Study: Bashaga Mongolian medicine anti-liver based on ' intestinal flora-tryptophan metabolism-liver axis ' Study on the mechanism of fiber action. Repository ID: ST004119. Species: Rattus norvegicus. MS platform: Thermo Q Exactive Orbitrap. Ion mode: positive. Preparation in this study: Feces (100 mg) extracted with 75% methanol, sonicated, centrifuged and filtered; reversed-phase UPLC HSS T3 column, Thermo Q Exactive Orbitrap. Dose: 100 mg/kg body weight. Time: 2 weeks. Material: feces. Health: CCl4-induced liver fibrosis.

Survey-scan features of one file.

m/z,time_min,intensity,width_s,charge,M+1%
345.242,5.11,7.2e5,9,-,-
422.244,5.11,7.0e5,9,-,-
389.196,5.11,6.7e5,9,-,-
293.186,5.11,6.6e5,11,-,-
251.200,5.11,5.1e5,11,-,-
444.226,5.11,5.1e5,9,-,-
269.211,5.11,4.6e5,9,-,-
427.246,5.11,4.6e5,11,-,-
461.235,5.11,3.6e5,13,-,-
235.133,5.11,2.6e5,37,-,-
439.254,5.11,2.5e5,9,-,-
718.421,5.11,2.3e5,13,-,-
108.023,5.11,2.1e5,24,-,-
427.357,5.11,1.5e5,13,-,-
256.263,5.15,3.5e5,9,-,-
251.164,5.15,2.9e5,22,-,-
130.065,5.15,2.5e5,9,-,-
316.285,5.18,6.8e5,13,-,-
165.091,5.18,5.6e5,11,-,-
480.353,5.18,5.4e5,13,-,-
354.191,5.18,3.8e5,13,-,-
614.374,5.18,2.3e5,17,-,-
480.314,5.22,1.8e6,11,1,32
439.357,5.22,7.4e5,15,1,35
505.352,5.22,6.7e5,11,-,-
527.334,5.22,5.8e5,9,1,41
382.331,5.22,5.5e5,11,-,-
261.149,5.22,4.8e5,11,-,-
464.320,5.22,4.4e5,17,-,-
319.190,5.22,2.8e5,11,-,-
500.322,5.22,2.8e5,17,-,-
323.258,5.22,2.4e5,48,-,-
244.227,5.22,1.8e5,72,-,-
383.294,5.22,1.8e5,11,-,-
378.231,5.22,1.8e5,11,-,-
400.329,5.22,1.7e5,13,-,-
526.285,5.22,1.7e5,11,-,-
416.324,5.22,1.4e5,15,-,-
455.277,5.26,1.6e6,30,-,-
405.311,5.26,1.2e6,11,1,22
457.366,5.26,8.6e5,11,-,-
110.522,5.26,6.2e5,26,-,-
382.222,5.26,5.3e5,13,1,32
231.174,5.26,4.0e5,15,-,-
184.003,5.26,3.2e5,61,-,-
421.346,5.26,2.7e5,24,-,-
475.378,5.26,2.6e5,28,-,-
318.688,5.26,2.5e5,11,-,-
381.262,5.26,2.2e5,22,-,-
201.235,5.26,1.3e5,24,-,-
256.300,5.29,1.8e6,9,-,-
200.230,5.29,2.7e5,41,-,-
225.148,5.29,2.2e5,13,-,-
146.060,5.29,1.9e5,17,-,-
117.960,5.29,1.4e5,22,-,-
313.237,5.33,1.1e6,17,1,19
593.333,5.33,9.0e5,11,1,40
393.315,5.33,7.1e5,13,1,27
250.178,5.33,6.1e5,11,-,-
146.118,5.33,5.5e5,83,-,-
476.345,5.33,4.7e5,13,-,-
309.279,5.33,4.5e5,13,-,-
190.050,5.33,3.3e5,17,-,-
477.321,5.33,3.2e5,22,-,-
588.431,5.33,3.1e5,11,-,-
615.315,5.33,2.9e5,30,-,-
413.342,5.33,2.6e5,22,-,-
118.123,5.33,2.6e5,76,-,-
395.331,5.33,2.5e5,15,-,-
199.975,5.33,2.3e5,65,-,-
191.143,5.33,2.3e5,45,-,-
201.976,5.33,2.0e5,28,-,-
143.981,5.33,1.9e5,37,-,-
311.698,5.33,1.8e5,11,-,-
120.026,5.33,1.8e5,24,-,-
382.317,5.33,1.6e5,13,-,-
441.283,5.33,1.4e5,11,-,-
261.221,5.33,1.4e5,15,-,-
489.358,5.37,2.1e6,11,1,31
499.304,5.37,1.8e6,17,1,39
421.310,5.37,1.5e6,24,1,29
353.230,5.37,1.5e6,22,1,16
467.315,5.37,1.4e6,20,1,35
295.227,5.37,1.3e6,19,1,18
280.263,5.37,1.3e6,15,1,16
298.274,5.37,1.0e6,15,-,-
268.263,5.37,9.1e5,9,-,-
363.300,5.37,7.7e5,15,-,-
219.174,5.37,7.4e5,20,-,-
207.174,5.37,7.0e5,11,-,-
193.159,5.37,6.0e5,15,-,-
461.363,5.37,6.0e5,11,1,28
539.298,5.37,5.5e5,9,-,-
286.274,5.37,5.3e5,13,-,-
515.335,5.37,4.6e5,24,-,-
482.348,5.37,3.2e5,22,-,-
199.988,5.37,2.9e5,76,-,-
233.190,5.37,2.7e5,24,-,-
423.362,5.37,2.6e5,41,-,-
211.169,5.37,2.5e5,11,-,-
